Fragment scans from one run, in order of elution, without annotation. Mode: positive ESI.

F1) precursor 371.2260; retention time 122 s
84.082	136
86.100	168
96.078	125
101.105	148
110.071	210
120.080	118
127.086	504
129.066	129
129.103	999
130.100	129
139.087	145
147.112	219
153.067	116
155.082	566
169.131	295
176.086	146
181.063	139
181.098	161
183.115	260
185.125	121
187.104	185
195.116	160
197.096	130
197.136	185
212.140	151
215.135	227
222.126	160
225.096	131
229.148	169
235.121	120
240.136	192
254.148	185
258.142	182
330.160	159
338.208	112
371.224	122

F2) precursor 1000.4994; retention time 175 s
116.071	21
197.128	26
227.102	56
233.128	38
245.113	42
261.124	78
314.171	24
326.172	59
360.190	73
361.196	24
441.234	43
461.238	30
474.211	43
489.234	232
490.237	71
604.299	999
605.302	342
606.304	93
684.344	63
685.351	31
997.512	86
998.513	62

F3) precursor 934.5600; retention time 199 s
126.055	22
183.149	181
184.152	21
211.144	483
212.147	49
229.154	186
230.114	21
230.157	34
244.127	26
308.199	20
326.207	490
327.209	105
328.215	21
439.291	999
440.294	247
441.300	48

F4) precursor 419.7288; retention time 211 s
86.099	72
110.070	122
116.070	75
120.080	166
127.088	244
130.106	61
133.061	144
138.128	94
155.082	999
156.083	78
172.114	117
177.105	56
183.150	697
184.154	85
188.143	75
213.087	479
217.134	619
218.138	145
224.141	57
227.118	83
229.130	67
230.114	923
231.119	87
232.118	60
240.173	231
245.130	260
246.129	75
252.136	371
253.135	64
285.196	100
302.151	118
337.225	401
338.228	176
342.182	71
365.218	127
399.202	240

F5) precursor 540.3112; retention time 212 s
86.098	88
126.055	72
141.103	76
155.118	114
167.118	62
169.134	80
183.114	150
183.149	227
187.108	119
195.114	147
197.129	61
199.108	44
200.139	481
201.139	64
211.144	177
212.104	59
212.144	61
215.102	68
215.140	999
216.143	148
228.133	90
229.156	114
230.115	83
294.184	101
308.198	118
309.201	40
312.194	92
316.186	57
326.208	81
327.213	40
328.224	49
391.234	84
409.246	101
425.276	98
426.278	71
537.305	85

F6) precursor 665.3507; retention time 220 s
116.069	201
120.081	839
132.101	205
143.118	758
169.131	215
171.113	493
183.148	999
184.107	175
189.087	205
198.127	244
211.144	818
212.101	579
213.119	245
215.137	423
217.083	486
226.119	259
229.155	836
230.109	192
233.148	520
235.107	201
243.136	185
244.129	368
263.103	574
324.225	187
325.188	303
326.206	892
327.203	240
330.162	248
342.240	389
357.211	446
358.201	293
364.147	400
438.275	240
495.248	182
553.333	216
554.325	210

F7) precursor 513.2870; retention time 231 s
86.097	37
98.060	56
101.070	42
120.081	247
126.055	92
148.061	38
167.118	78
171.149	273
172.151	41
181.095	53
195.113	146
199.144	93
209.093	90
214.139	46
217.134	255
218.136	47
227.102	68
233.164	93
245.115	999
246.120	163
306.144	33
314.188	31
342.181	384
343.183	90
355.161	43
358.212	113
359.211	44
375.238	50
425.219	34
427.270	175
428.273	48
455.265	332
456.269	94
472.292	172
473.293	62
486.268	82

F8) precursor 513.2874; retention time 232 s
84.045	48
98.061	60
101.071	54
120.081	333
126.055	116
148.060	45
167.118	127
171.149	334
172.152	50
181.097	71
195.113	188
197.127	41
199.144	68
208.106	42
209.092	88
217.134	330
218.135	47
227.102	89
233.165	48
245.116	999
246.120	143
261.160	37
306.143	40
341.194	41
342.181	431
343.183	73
355.163	60
358.211	123
375.240	46
427.269	163
428.271	38
455.265	336
456.269	82
472.293	168
473.294	44
486.272	84

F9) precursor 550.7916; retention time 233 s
116.071	113
120.081	92
133.061	92
136.076	392
147.075	62
155.081	345
169.134	120
183.150	747
184.152	76
195.112	62
197.128	145
211.144	410
211.181	69
213.087	278
217.133	356
229.154	189
230.114	999
231.116	152
235.143	194
236.148	73
239.175	86
240.171	138
245.127	170
252.134	196
263.139	132
308.194	101
324.225	59
326.205	98
337.223	477
338.229	76
342.237	159
365.217	274
366.217	73
399.202	157
439.290	420
440.292	111

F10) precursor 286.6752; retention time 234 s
86.095	105
98.060	331
99.064	28
102.051	30
103.055	199
110.070	33
120.081	999
121.085	82
126.054	210
126.089	37
127.063	30
129.097	31
130.065	42
132.104	68
153.136	41
156.079	29
158.057	39
166.090	30
167.118	97
169.132	311
174.128	38
178.138	29
180.100	119
195.113	157
196.117	62
197.127	210
198.130	36
217.132	164
218.138	84
245.125	89
246.132	33
254.136	35
263.136	36
266.119	29
269.070	31
279.166	46

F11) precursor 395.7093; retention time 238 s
84.083	69
91.053	189
110.071	105
119.049	158
120.081	353
120.106	71
127.083	229
132.082	70
136.075	999
137.075	123
146.061	70
155.082	315
168.056	70
175.075	71
183.092	78
185.073	125
186.092	69
187.085	76
213.053	69
215.140	129
217.134	455
218.136	75
229.154	282
230.155	67
233.128	380
240.164	88
245.127	350
246.128	100
251.148	107
252.150	186
261.122	368
262.126	89
302.146	182
318.144	117
387.189	110
390.174	106

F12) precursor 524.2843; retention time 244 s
130.064	202
136.075	83
142.067	94
153.100	67
155.060	357
156.063	72
156.077	70
169.076	719
170.076	94
181.097	432
182.100	63
183.148	63
197.070	136
215.139	999
216.143	170
217.138	70
225.138	631
226.143	177
229.153	135
250.154	59
255.135	57
266.127	333
266.161	61
278.147	63
282.159	619
283.162	191
294.121	61
296.162	59
310.154	979
311.156	201
349.219	72
395.227	348
396.230	89
411.199	474
412.202	76
524.283	211

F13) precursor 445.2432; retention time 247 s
119.049	79
120.081	134
127.086	121
136.076	999
137.079	101
155.081	321
169.133	47
172.039	44
183.150	92
190.052	40
197.127	43
217.133	465
218.137	85
229.154	667
230.159	78
235.144	305
236.147	80
240.171	52
245.127	343
246.130	95
252.136	64
253.098	76
254.150	46
255.152	35
261.124	46
263.136	116
270.143	40
271.106	172
272.106	53
286.174	258
287.180	43
337.223	46
338.224	36
383.226	221
384.229	40
399.201	106

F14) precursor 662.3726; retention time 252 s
116.073	126
120.081	101
126.057	62
129.100	79
148.060	66
167.120	59
169.135	96
183.149	84
197.129	62
199.106	94
209.091	79
212.136	60
213.128	75
215.139	95
217.132	102
229.155	111
230.112	89
230.156	65
244.130	101
245.113	999
246.116	132
296.197	106
297.193	74
298.177	280
326.208	88
342.181	203
345.711	65
395.266	72
397.243	168
427.277	100
455.268	78
472.288	98
473.288	72
496.309	249
583.319	217
584.325	75

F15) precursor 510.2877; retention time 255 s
102.057	138
110.068	241
116.071	498
120.079	333
129.101	404
137.083	135
155.080	190
156.081	163
157.098	270
158.108	166
159.089	134
167.077	129
169.135	248
180.102	129
183.151	515
187.068	154
195.112	151
211.142	137
212.141	248
227.100	123
229.154	443
235.146	143
239.135	187
245.123	206
252.075	131
254.149	423
255.133	149
263.143	138
265.100	125
267.170	156
282.143	999
283.131	782
287.086	156
326.204	150
342.109	127
395.181	133

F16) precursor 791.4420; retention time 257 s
136.074	60
147.078	120
169.134	134
183.148	93
197.131	59
211.142	69
213.129	59
215.135	73
225.140	129
227.107	78
229.156	155
230.115	104
231.113	56
243.134	87
244.129	999
245.128	182
246.134	84
284.121	92
324.204	246
326.207	170
341.170	58
351.190	66
352.202	823
353.205	216
361.195	59
415.215	80
416.224	63
440.246	110
441.249	72
449.253	234
450.256	94
520.331	67
548.321	213
549.319	103
733.300	61
791.432	149

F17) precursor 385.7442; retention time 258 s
84.079	59
86.097	68
98.060	131
103.055	66
110.069	51
120.081	914
121.082	74
126.055	207
127.059	65
132.099	108
167.118	111
169.135	243
171.149	744
181.124	64
183.145	55
184.137	100
186.093	52
195.113	180
197.128	304
199.144	999
200.147	109
217.135	225
229.158	74
245.131	77
257.129	63
279.168	67
280.201	156
281.198	58
294.180	139
296.198	146
297.191	54
298.213	121
314.190	50
324.191	55
342.181	98
343.182	59

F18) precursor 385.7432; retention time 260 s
86.098	130
98.059	149
116.077	68
118.061	64
120.081	839
121.085	162
126.054	141
129.101	62
143.150	63
148.042	58
169.134	216
170.057	61
171.148	769
172.151	73
181.135	59
184.142	95
195.111	148
197.128	232
199.144	999
200.144	151
209.126	60
212.085	60
217.134	262
226.111	73
228.126	62
241.108	62
245.136	165
279.173	129
280.197	115
294.178	135
296.199	59
298.212	153
302.162	69
324.190	65
342.177	88
376.223	70

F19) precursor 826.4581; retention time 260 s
86.101	112
183.111	158
197.127	293
199.109	247
212.149	102
213.092	113
227.102	442
229.118	134
229.153	132
230.114	562
247.131	232
296.193	133
314.177	105
326.204	145
331.162	152
342.183	143
344.179	999
345.182	214
360.197	128
395.266	119
396.263	96
427.260	96
454.229	113
455.268	143
472.234	126
473.270	182
496.314	143
583.316	350
584.329	180
608.330	111
626.349	200
682.398	96
707.404	286
708.400	157
725.421	266
726.414	193

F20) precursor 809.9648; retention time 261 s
86.099	52
116.071	32
126.055	52
166.084	28
167.116	26
183.150	32
195.115	69
197.128	30
200.139	61
211.142	40
213.126	35
228.132	48
229.157	70
230.111	28
230.153	32
244.127	37
245.115	31
263.137	484
264.140	85
296.202	40
308.197	60
326.207	46
359.194	28
360.124	26
360.191	999
361.194	232
362.195	53
391.241	40
409.244	27
410.246	28
459.258	58
496.289	27
620.350	40
638.344	71
639.351	29
764.421	27

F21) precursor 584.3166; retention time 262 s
84.041	47
84.082	40
86.095	48
116.072	103
120.077	41
129.100	55
136.054	45
136.077	49
146.038	42
155.076	58
164.047	38
167.082	33
183.149	521
184.151	92
186.115	32
197.127	39
211.144	260
229.153	109
230.156	36
231.123	999
232.126	196
244.131	35
245.130	32
259.117	519
260.119	95
263.137	82
310.121	34
315.174	39
326.207	112
356.177	67
357.169	38
360.192	58
393.162	36
395.177	32
551.244	44
558.013	44

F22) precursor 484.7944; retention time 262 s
86.097	81
120.081	310
126.053	87
129.102	97
132.102	132
169.133	270
171.112	237
171.151	94
195.114	83
197.128	623
199.107	374
199.141	122
200.113	100
201.126	96
209.095	82
217.131	219
229.156	86
270.180	82
279.167	133
280.165	200
296.196	425
297.190	179
298.176	908
299.177	265
342.177	155
352.217	82
369.249	301
376.220	139
379.229	114
395.267	261
397.244	999
398.247	307
399.250	85
468.315	167
473.277	151
478.305	148

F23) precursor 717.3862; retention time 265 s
110.068	328
116.071	163
120.081	264
143.114	179
169.133	829
170.138	234
181.099	151
209.092	193
211.141	252
217.135	323
229.150	841
230.112	226
244.132	295
245.112	999
255.112	461
263.135	249
283.108	249
310.139	319
326.206	272
329.193	165
360.188	220
381.211	339
409.205	372
410.203	175
427.252	202
440.249	173
455.256	224
473.267	209
474.274	166
480.272	208
508.279	394
509.268	236
583.321	609
584.322	153
607.331	178
682.387	195

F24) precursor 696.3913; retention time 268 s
120.081	158
155.117	166
169.132	186
183.115	109
183.148	201
195.111	85
197.126	181
200.138	599
209.093	85
211.142	175
217.135	109
228.135	148
229.155	200
230.124	87
244.124	83
245.113	999
246.119	159
247.124	102
255.112	128
296.199	108
308.201	114
326.207	105
342.181	185
343.192	83
355.159	95
358.213	108
391.231	99
409.241	106
427.268	143
428.271	99
455.261	255
486.268	86
583.321	341
584.321	236
620.335	170
638.347	186

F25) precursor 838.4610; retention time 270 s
116.070	112
120.080	156
169.133	111
183.148	182
211.141	136
226.121	132
229.154	188
230.111	101
244.124	243
245.115	790
246.117	146
263.136	107
296.191	132
308.193	115
326.207	193
328.103	117
337.224	117
342.190	126
365.217	136
393.216	101
425.248	103
429.217	177
455.263	108
457.203	177
458.219	189
473.272	345
583.323	185
584.326	139
638.341	106
653.363	152
793.426	180
794.417	149
821.418	999
822.412	611
823.424	233
827.431	138

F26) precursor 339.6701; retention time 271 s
86.099	47
95.026	66
113.035	60
116.071	221
120.080	82
129.103	56
140.048	76
140.077	54
160.075	59
161.074	53
167.060	393
168.064	52
184.063	51
185.070	379
186.074	60
189.070	52
194.118	56
195.054	59
207.115	74
212.054	107
213.065	103
221.126	48
231.123	238
240.054	245
241.054	63
255.100	63
257.077	210
258.063	535
259.063	105
261.197	49
283.089	61
296.102	182
308.133	67
324.153	51
325.140	999
326.144	229

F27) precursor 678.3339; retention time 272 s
116.070	143
171.113	20
183.149	577
184.151	114
211.143	560
212.147	76
226.126	23
229.152	103
240.052	82
258.062	205
259.068	69
324.148	20
325.140	999
326.141	197
326.207	229
327.145	38
327.209	66
353.135	517
354.139	129
450.187	76
451.187	54
535.273	24
563.270	75
564.270	22

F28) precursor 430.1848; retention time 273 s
129.100	267
130.060	387
130.082	224
158.060	271
171.111	246
185.143	210
195.108	224
197.131	224
199.094	271
211.049	210
212.139	249
213.073	344
215.136	242
217.125	255
220.108	242
225.127	282
228.091	237
237.098	305
242.114	262
254.215	226
256.119	233
260.122	224
267.117	240
272.130	452
287.139	255
301.144	289
309.149	287
310.148	671
345.659	725
359.676	230
390.144	253
394.195	999
394.691	439
395.687	237
416.181	276
430.189	547

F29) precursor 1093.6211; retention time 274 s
120.082	37
183.116	36
195.113	39
199.106	112
200.141	41
227.100	250
228.106	43
228.137	39
229.117	80
247.127	37
308.199	43
326.172	47
326.196	40
342.181	78
344.181	999
345.185	208
346.186	58
454.230	83
455.265	80
472.242	91
472.294	61
473.255	40
583.325	263
584.328	84
638.350	57
682.390	40
764.432	53
865.486	111
866.478	39
926.493	337
927.501	235
928.503	72
929.527	34
1025.547	37
1032.605	94
1033.617	36

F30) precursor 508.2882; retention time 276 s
116.069	68
129.103	38
136.075	47
156.103	69
183.147	40
184.070	31
184.096	30
197.098	32
198.099	44
222.100	42
224.126	33
227.111	36
229.155	98
236.117	37
236.139	33
237.127	37
245.121	50
252.149	999
253.152	239
254.152	58
266.164	106
267.168	60
281.149	200
282.153	41
283.122	50
297.166	29
326.205	115
327.125	36
365.232	335
366.232	123
393.223	63
394.233	59
400.191	30
411.240	92
412.239	38
508.291	265

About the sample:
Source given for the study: environmental samples
MS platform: maXis
Preparation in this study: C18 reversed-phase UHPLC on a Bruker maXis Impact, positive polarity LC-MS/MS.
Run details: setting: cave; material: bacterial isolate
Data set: Cave Bacteria Metabolic Profiling
Accession: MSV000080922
